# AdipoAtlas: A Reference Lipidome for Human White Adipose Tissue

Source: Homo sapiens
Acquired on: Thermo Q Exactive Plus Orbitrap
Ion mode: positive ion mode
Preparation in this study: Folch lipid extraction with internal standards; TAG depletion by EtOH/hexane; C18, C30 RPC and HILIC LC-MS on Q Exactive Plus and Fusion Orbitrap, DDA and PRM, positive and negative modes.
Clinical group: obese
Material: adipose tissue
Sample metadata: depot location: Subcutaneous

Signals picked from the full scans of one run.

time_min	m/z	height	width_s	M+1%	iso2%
47.27	141.001	8.4e6	3	-	-
47.30	103.956	6.8e6	3	-	-
47.32	149.024	3.3e6	10	-	-
47.33	125.987	1.9e6	14	-	-
47.35	144.982	2.5e7	3	-	-
47.35	103.956	6.8e6	5	-	-
47.36	146.980	1.2e7	6	-	-
47.39	214.085	2.0e6	6	-	-
47.41	159.011	2.0e6	6	-	-
47.42	212.074	2.4e6	178	-	-
47.43	214.084	2.8e6	11	-	-
47.44	103.956	6.1e6	2	-	-
47.44	149.024	3.3e6	7	-	-
47.45	214.085	2.5e6	9	-	-
47.46	146.980	1.2e7	5	-	-
47.46	141.001	8.5e6	10	-	-
47.46	217.089	2.0e6	107	-	-
47.47	158.027	2.8e7	9	-	-
47.48	159.011	2.2e6	3	-	-
47.49	144.982	2.6e7	12	-	-
47.49	146.980	1.2e7	3	-	-
47.50	214.095	2.2e6	30	-	-
47.53	214.096	2.2e6	5	11	-
47.57	105.954	2.8e6	3	-	-
47.57	141.001	8.8e6	8	-	-
47.58	103.956	6.5e6	6	-	-
47.59	149.024	3.4e6	6	-	-
47.60	144.982	2.6e7	11	-	-
47.60	226.952	4.1e6	5	-	-
47.61	214.085	2.7e6	12	-	-
47.65	141.001	8.2e6	6	-	-
47.65	214.095	2.3e6	7	-	-
47.65	199.189	2.1e6	3	7	-
47.66	158.027	2.9e7	19	-	-
47.66	226.952	4.3e6	8	-	-
47.67	103.956	6.9e6	19	-	-
47.69	146.980	1.2e7	8	-	-
47.69	145.017	2.7e6	39	-	-
47.69	159.011	2.4e6	7	-	-
47.69	214.085	2.2e6	6	-	-
47.70	105.954	3.0e6	12	-	-
47.74	214.085	2.2e6	5	-	-
47.76	100.076	4.5e6	43	-	-
47.77	141.001	8.6e6	9	-	-
47.77	214.095	2.5e6	10	-	-
47.78	214.084	2.5e6	7	-	-
47.79	144.982	2.6e7	3	-	-
47.81	144.982	2.7e7	6	-	-
47.83	159.011	2.2e6	4	-	-
47.83	164.013	3.3e6	4	-	-
47.89	125.987	2.0e6	4	5	-
47.89	226.952	4.3e6	8	-	-
47.91	105.954	3.1e6	8	3	-
47.92	159.011	2.5e6	5	-	-
47.94	149.024	3.4e6	11	-	-
47.96	214.085	2.2e6	13	-	-
47.96	145.017	2.6e6	9	-	-
47.96	125.987	1.9e6	8	-	-
47.98	158.027	2.8e7	9	-	-
47.98	103.956	6.5e6	3	-	-
47.99	141.001	8.4e6	6	-	-
47.99	105.954	3.0e6	6	-	-
48.01	164.013	3.2e6	4	-	-
48.01	214.085	2.4e6	15	-	-
48.02	144.982	2.6e7	5	5	47
48.02	158.027	2.8e7	4	-	-
48.03	226.952	4.3e6	8	-	-
48.03	105.954	3.2e6	6	-	-
48.07	214.095	2.4e6	21	-	-
48.08	102.128	1.1e8	3	-	-
48.08	159.011	2.4e6	3	-	-
48.09	164.013	3.5e6	2	-	-
48.10	226.952	3.9e6	7	-	-
48.12	146.980	1.2e7	12	-	-
48.13	144.982	2.6e7	10	-	-
48.14	103.956	6.8e6	3	-	-
48.15	214.095	2.4e6	28	-	-
48.15	214.085	2.6e6	8	-	-
48.15	125.987	1.9e6	7	-	-
48.16	159.011	2.2e6	7	-	-
48.17	103.956	6.2e6	6	-	-
48.20	406.329	3.4e6	1168	-	-
48.21	145.017	2.6e6	6	-	-
48.21	214.085	2.2e6	9	-	-
48.22	164.013	3.7e6	4	-	-
48.24	158.027	2.8e7	11	-	-
48.24	215.089	2.7e6	67	-	-
48.25	144.982	2.6e7	6	-	-
48.25	103.956	6.8e6	8	-	-
48.25	149.024	3.4e6	4	-	-
48.26	226.952	4.2e6	4	-	-
48.27	177.055	2.2e6	57	-	-
48.29	149.024	3.3e6	3	-	-
48.30	144.982	2.5e7	3	-	-
48.30	141.001	8.6e6	8	-	-
48.31	146.980	1.2e7	3	-	-
48.33	214.085	2.2e6	14	-	-
48.34	149.024	3.4e6	6	-	-
48.34	105.954	3.2e6	10	-	-
48.35	144.982	2.6e7	6	-	-
